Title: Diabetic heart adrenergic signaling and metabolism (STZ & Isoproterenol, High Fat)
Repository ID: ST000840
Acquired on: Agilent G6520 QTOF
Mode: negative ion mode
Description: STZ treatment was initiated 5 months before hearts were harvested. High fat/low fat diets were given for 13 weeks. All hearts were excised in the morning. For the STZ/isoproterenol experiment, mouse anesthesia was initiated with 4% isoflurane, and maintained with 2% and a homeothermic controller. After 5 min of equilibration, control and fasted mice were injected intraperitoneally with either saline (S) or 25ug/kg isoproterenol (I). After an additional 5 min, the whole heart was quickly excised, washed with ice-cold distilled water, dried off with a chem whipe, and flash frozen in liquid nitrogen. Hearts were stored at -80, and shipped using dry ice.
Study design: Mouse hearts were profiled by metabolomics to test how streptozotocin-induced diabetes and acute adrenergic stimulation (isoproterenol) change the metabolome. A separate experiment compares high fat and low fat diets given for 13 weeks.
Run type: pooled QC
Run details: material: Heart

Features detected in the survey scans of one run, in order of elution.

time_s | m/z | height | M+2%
725 | 172.950 | 2.6e3 | -
728 | 252.055 | 2.4e3 | -
728 | 154.935 | 1.8e3 | -
728 | 179.047 | 9.7e2 | -
729 | 461.236 | 2.5e3 | -
729 | 180.941 | 1.1e3 | -
730 | 260.871 | 1.0e3 | -
731 | 204.904 | 3.8e3 | -
731 | 262.859 | 1.0e3 | -
733 | 278.835 | 2.1e3 | -
734 | 405.141 | 1.2e3 | -
734 | 262.862 | 1.1e3 | -
735 | 282.241 | 1.6e3 | -
736 | 156.995 | 2.9e3 | -
736 | 212.866 | 1.3e3 | -
736 | 117.012 | 8.6e2 | -
737 | 278.045 | 2.3e3 | -
737 | 238.995 | 1.3e3 | -
738 | 203.094 | 3.6e3 | -
738 | 192.979 | 2.0e3 | -
738 | 233.037 | 1.7e3 | -
738 | 380.074 | 1.3e3 | -
741 | 872.468 | 1.3e3 | -
741 | 264.031 | 1.0e3 | -
741 | 238.851 | 9.8e2 | -
742 | 310.779 | 1.1e3 | -
742 | 292.813 | 1.1e3 | -
742 | 196.906 | 1.0e3 | -
742 | 180.944 | 9.7e2 | -
743 | 241.051 | 1.9e3 | -
743 | 288.792 | 1.2e3 | -
744 | 155.041 | 1.2e3 | -
744 | 228.839 | 1.1e3 | -
745 | 336.797 | 1.2e3 | -
745 | 270.827 | 9.7e2 | -
745 | 368.740 | 9.0e2 | -
745 | 136.929 | 8.4e2 | -
746 | 280.833 | 1.1e3 | -
746 | 165.033 | 1.0e3 | -
746 | 442.122 | 1.0e3 | -
747 | 216.088 | 1.4e3 | -
747 | 282.991 | 1.3e3 | -
748 | 378.090 | 1.5e3 | -
749 | 278.837 | 2.2e3 | -
749 | 170.999 | 1.4e3 | -
749 | 134.932 | 1.2e3 | -
749 | 180.946 | 1.0e3 | -
750 | 327.218 | 8.7e2 | -
750 | 304.765 | 8.6e2 | -
750 | 215.021 | 8.2e2 | -
751 | 196.909 | 8.3e2 | -
752 | 286.799 | 9.4e2 | -
752 | 112.890 | 8.8e2 | -
753 | 214.861 | 1.1e3 | -
754 | 181.020 | 4.7e3 | -
755 | 325.014 | 8.6e2 | -
756 | 179.048 | 4.0e3 | -
756 | 359.980 | 3.1e3 | 60
756 | 233.974 | 1.9e3 | -
756 | 344.006 | 1.7e3 | -
756 | 203.965 | 1.4e3 | -
756 | 363.061 | 1.3e3 | -
756 | 146.094 | 1.3e3 | -
756 | 768.521 | 1.1e3 | -
756 | 221.017 | 9.5e2 | -
756 | 437.057 | 8.6e2 | -
757 | 324.004 | 2.9e3 | -
757 | 308.031 | 1.6e3 | -
757 | 384.020 | 1.2e3 | -
757 | 789.506 | 1.0e3 | -
758 | 187.991 | 1.5e3 | -
758 | 864.536 | 1.0e3 | -
758 | 470.240 | 9.6e2 | 61
759 | 487.264 | 1.2e3 | -
759 | 405.146 | 1.1e3 | -
759 | 270.835 | 1.1e3 | -
760 | 260.869 | 1.6e3 | -
761 | 307.054 | 1.8e3 | -
761 | 243.065 | 1.0e3 | -
762 | 203.047 | 1.1e3 | -
763 | 486.232 | 8.6e2 | -
764 | 165.033 | 1.9e3 | -
764 | 219.021 | 1.4e3 | -
765 | 225.089 | 3.9e3 | -
765 | 201.057 | 9.0e2 | -
766 | 416.745 | 1.4e3 | -
767 | 212.865 | 1.5e3 | -
767 | 180.943 | 1.3e3 | -
767 | 529.275 | 9.0e2 | -
767 | 354.765 | 8.7e2 | -
768 | 442.120 | 1.3e3 | -
768 | 111.014 | 1.2e3 | -
768 | 230.903 | 1.1e3 | -
770 | 156.983 | 3.5e3 | -
770 | 192.948 | 1.0e3 | -
771 | 336.801 | 1.0e3 | -
772 | 352.770 | 1.7e3 | -
772 | 270.837 | 1.3e3 | -
772 | 248.964 | 1.1e3 | -
772 | 215.024 | 9.6e2 | -
772 | 818.540 | 8.4e2 | -
774 | 138.935 | 4.5e3 | -
774 | 230.835 | 1.7e3 | -
774 | 196.915 | 1.2e3 | -
775 | 441.117 | 3.2e3 | -
775 | 308.088 | 2.5e3 | -
775 | 432.719 | 1.5e3 | -
775 | 256.226 | 1.4e3 | -
775 | 414.749 | 8.5e2 | -
775 | 490.680 | 8.5e2 | -
776 | 368.743 | 2.0e3 | -
777 | 310.784 | 2.9e3 | -
777 | 342.813 | 1.7e3 | -
777 | 384.712 | 8.3e2 | -
778 | 110.893 | 3.6e3 | -
778 | 278.837 | 2.3e3 | -
779 | 366.747 | 1.5e3 | -
779 | 260.870 | 1.4e3 | -
779 | 318.849 | 9.2e2 | -
780 | 60.990 | 2.3e3 | -
780 | 188.896 | 1.8e3 | -
780 | 350.773 | 1.5e3 | -
781 | 276.842 | 3.0e3 | -
781 | 114.974 | 1.7e3 | -
781 | 191.058 | 9.7e2 | -
781 | 247.031 | 9.2e2 | -
781 | 410.738 | 8.8e2 | -
783 | 337.064 | 2.2e3 | -
783 | 290.076 | 2.2e3 | -
783 | 443.116 | 1.8e3 | -
783 | 414.751 | 1.0e3 | -
784 | 370.740 | 1.3e3 | -
784 | 434.718 | 1.1e3 | -
784 | 222.877 | 2.0e3 | -
784 | 228.838 | 1.6e3 | -
784 | 180.942 | 9.7e2 | -
785 | 405.143 | 1.2e3 | -
785 | 302.771 | 9.4e2 | -
786 | 145.053 | 1.5e3 | -
787 | 195.042 | 3.8e3 | -
787 | 292.816 | 2.5e3 | -
787 | 116.959 | 2.3e3 | -
787 | 296.807 | 2.0e3 | -
787 | 312.782 | 1.8e3 | -
787 | 114.920 | 1.8e3 | -
788 | 108.896 | 4.2e3 | -
788 | 294.810 | 4.2e3 | -
789 | 358.786 | 2.3e3 | -
789 | 302.768 | 1.2e3 | -
789 | 241.082 | 8.5e2 | -
790 | 374.761 | 1.6e3 | -
790 | 503.257 | 1.1e3 | -
790 | 360.784 | 8.5e2 | -
792 | 304.767 | 1.2e3 | -
792 | 334.809 | 1.0e3 | -
793 | 196.915 | 1.5e3 | -
793 | 489.258 | 9.2e2 | -
794 | 192.893 | 8.2e2 | -
795 | 515.265 | 8.3e2 | -
797 | 307.102 | 8.9e2 | -
797 | 134.925 | 8.6e2 | -
798 | 132.932 | 3.0e3 | -
798 | 405.145 | 1.1e3 | -
799 | 116.029 | 1.1e3 | -
799 | 94.975 | 1.0e3 | -
800 | 260.105 | 1.6e3 | -
800 | 117.012 | 1.4e3 | -
800 | 362.034 | 1.1e3 | -
802 | 72.966 | 1.6e3 | -
803 | 156.906 | 1.8e3 | -
805 | 156.904 | 1.4e3 | -
807 | 312.781 | 1.7e3 | -
807 | 352.769 | 1.4e3 | -
807 | 247.034 | 9.8e2 | -
808 | 836.507 | 8.9e2 | -
809 | 810.502 | 1.1e3 | -
809 | 134.930 | 8.2e2 | -
810 | 214.863 | 1.2e3 | -
810 | 230.902 | 8.7e2 | -
811 | 304.765 | 9.4e2 | -
812 | 1009.985 | 9.2e2 | -
812 | 869.533 | 8.7e2 | -
813 | 196.911 | 1.1e3 | -
813 | 461.258 | 8.5e2 | -
815 | 137.030 | 9.9e2 | -
816 | 280.225 | 1.4e3 | -
816 | 869.538 | 1.3e3 | -
816 | 247.030 | 9.9e2 | -
817 | 116.959 | 1.9e3 | -
822 | 180.944 | 1.2e3 | -
823 | 278.838 | 1.6e3 | -
823 | 286.798 | 8.5e2 | -
824 | 489.262 | 9.9e2 | -
825 | 248.963 | 1.0e3 | -
825 | 870.542 | 8.5e2 | -
828 | 196.912 | 1.2e3 | -
829 | 333.047 | 2.1e3 | -
830 | 204.966 | 1.2e3 | -
831 | 116.957 | 1.8e3 | -
831 | 284.256 | 8.6e2 | -
